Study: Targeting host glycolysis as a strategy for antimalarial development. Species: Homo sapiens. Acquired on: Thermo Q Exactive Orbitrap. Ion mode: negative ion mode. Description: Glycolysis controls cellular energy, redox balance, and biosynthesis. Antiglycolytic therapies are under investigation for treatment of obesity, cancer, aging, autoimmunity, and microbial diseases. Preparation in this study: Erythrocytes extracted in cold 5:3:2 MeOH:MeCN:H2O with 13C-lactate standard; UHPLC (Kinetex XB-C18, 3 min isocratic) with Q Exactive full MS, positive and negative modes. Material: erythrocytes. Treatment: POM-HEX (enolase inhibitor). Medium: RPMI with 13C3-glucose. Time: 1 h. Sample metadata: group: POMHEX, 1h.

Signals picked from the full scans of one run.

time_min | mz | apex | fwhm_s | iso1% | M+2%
0.31 | 184.035 | 7.3e3 | 14 | - | -
0.31 | 130.094 | 5.1e3 | 6 | - | -
0.33 | 142.061 | 7.1e3 | 5 | - | -
0.33 | 267.065 | 6.6e3 | 6 | - | -
0.33 | 167.081 | 6.0e3 | 3 | - | -
0.35 | 61.988 | 7.7e3 | 3 | - | -
0.35 | 163.039 | 6.4e3 | 8 | - | -
0.36 | 95.979 | 8.4e3 | 18 | - | -
0.38 | 173.056 | 7.9e3 | 7 | - | -
0.38 | 82.016 | 7.7e3 | 11 | - | -
0.38 | 185.056 | 7.4e3 | 8 | - | -
0.38 | 140.081 | 6.0e3 | 9 | - | -
0.40 | 194.988 | 6.5e3 | 4 | - | -
0.40 | 193.061 | 6.3e3 | 6 | - | -
0.42 | 116.931 | 7.3e3 | 10 | - | -
0.42 | 88.010 | 5.7e3 | 7 | - | -
0.42 | 115.001 | 5.5e3 | 6 | - | -
0.43 | 134.895 | 9.0e3 | 6 | - | -
0.43 | 195.076 | 7.0e3 | 9 | - | -
0.44 | 103.030 | 6.9e3 | 14 | - | -
0.44 | 143.008 | 6.5e3 | 13 | - | -
0.44 | 90.922 | 6.1e3 | 4 | - | -
0.44 | 143.990 | 5.8e3 | 3 | - | -
0.46 | 180.049 | 7.9e3 | 42 | - | -
0.46 | 61.988 | 7.5e3 | 9 | - | -
0.46 | 130.094 | 7.5e3 | 11 | - | -
0.46 | 148.039 | 7.3e3 | 8 | - | -
0.48 | 219.175 | 7.8e3 | 15 | - | -
0.48 | 115.021 | 7.0e3 | 10 | - | -
0.51 | 61.988 | 8.8e3 | 12 | - | -
0.51 | 172.097 | 7.7e3 | 9 | - | -
0.51 | 195.051 | 6.3e3 | 5 | - | -
0.52 | 165.029 | 7.7e3 | 8 | - | -
0.52 | 142.013 | 7.1e3 | 15 | - | -
0.52 | 213.149 | 6.2e3 | 12 | - | -
0.53 | 108.055 | 6.6e3 | 9 | - | -
0.55 | 173.117 | 8.5e3 | 35 | - | -
0.55 | 275.966 | 8.2e3 | 25 | - | -
0.55 | 162.102 | 8.0e3 | 44 | - | -
0.55 | 143.081 | 6.6e3 | 8 | - | -
0.55 | 173.046 | 6.2e3 | 9 | - | -
0.55 | 167.081 | 6.1e3 | 9 | - | -
0.56 | 305.023 | 7.7e3 | 6 | - | -
0.56 | 211.133 | 6.8e3 | 5 | - | -
0.57 | 187.133 | 8.1e3 | 9 | - | -
0.57 | 106.917 | 7.9e3 | 36 | - | -
0.60 | 172.957 | 9.4e3 | 10 | - | -
0.61 | 125.023 | 6.6e3 | 4 | - | -
0.61 | 63.991 | 6.0e3 | 12 | - | -
0.61 | 123.038 | 6.0e3 | 5 | - | -
0.64 | 338.060 | 9.8e3 | 38 | - | -
0.64 | 143.990 | 8.7e3 | 22 | - | -
0.65 | 239.103 | 9.5e3 | 38 | - | -
0.65 | 183.040 | 6.7e3 | 15 | - | -
0.65 | 142.995 | 6.4e3 | 7 | - | -
0.66 | 132.019 | 9.5e3 | 46 | - | -
0.66 | 60.007 | 7.7e3 | 37 | - | -
0.66 | 167.056 | 7.2e3 | 26 | - | -
0.68 | 270.942 | 1.0e4 | 13 | - | -
0.68 | 85.011 | 9.8e3 | 48 | - | -
0.68 | 125.070 | 9.2e3 | 34 | - | -
0.68 | 90.922 | 9.2e3 | 11 | - | -
0.68 | 369.925 | 8.4e3 | 10 | - | -
0.68 | 116.919 | 8.1e3 | 23 | - | -
0.68 | 138.038 | 7.3e3 | 17 | - | -
0.68 | 91.930 | 6.9e3 | 5 | - | -
0.68 | 318.974 | 6.6e3 | 13 | - | -
0.68 | 148.039 | 6.4e3 | 4 | - | -
0.69 | 187.096 | 8.7e3 | 30 | - | -
0.69 | 168.065 | 7.5e3 | 15 | - | -
0.69 | 172.097 | 6.7e3 | 6 | - | -
0.69 | 118.968 | 6.4e3 | 12 | - | -
0.70 | 111.007 | 9.0e3 | 11 | - | -
0.70 | 74.989 | 8.2e3 | 22 | - | -
0.70 | 175.995 | 7.6e3 | 37 | - | -
0.70 | 116.049 | 7.3e3 | 8 | - | -
0.70 | 188.030 | 6.8e3 | 13 | - | -
0.70 | 234.970 | 5.0e3 | 9 | - | -
0.73 | 213.149 | 6.6e3 | 6 | - | -
0.73 | 107.925 | 5.9e3 | 7 | - | -
0.74 | 95.979 | 8.2e3 | 15 | - | -
0.74 | 151.061 | 7.6e3 | 13 | - | -
0.74 | 237.062 | 6.1e3 | 6 | - | -
0.74 | 219.007 | 6.1e3 | 8 | - | -
0.74 | 103.029 | 6.0e3 | 6 | - | -
0.75 | 171.047 | 9.4e3 | 24 | - | -
0.75 | 164.034 | 9.4e3 | 43 | - | -
0.75 | 168.077 | 8.3e3 | 44 | - | -
0.75 | 118.049 | 6.2e3 | 5 | - | -
0.77 | 190.985 | 8.3e3 | 14 | - | -
0.77 | 77.012 | 7.1e3 | 23 | - | -
0.77 | 187.071 | 6.9e3 | 5 | - | -
0.77 | 137.042 | 5.7e3 | 7 | - | -
0.78 | 185.056 | 6.8e3 | 9 | - | -
0.78 | 171.065 | 6.2e3 | 15 | - | -
0.79 | 184.035 | 7.7e3 | 17 | - | -
0.79 | 116.931 | 7.1e3 | 7 | - | -
0.79 | 208.072 | 6.2e3 | 10 | - | -
0.81 | 106.979 | 9.3e3 | 21 | - | -
0.81 | 208.061 | 8.0e3 | 23 | - | -
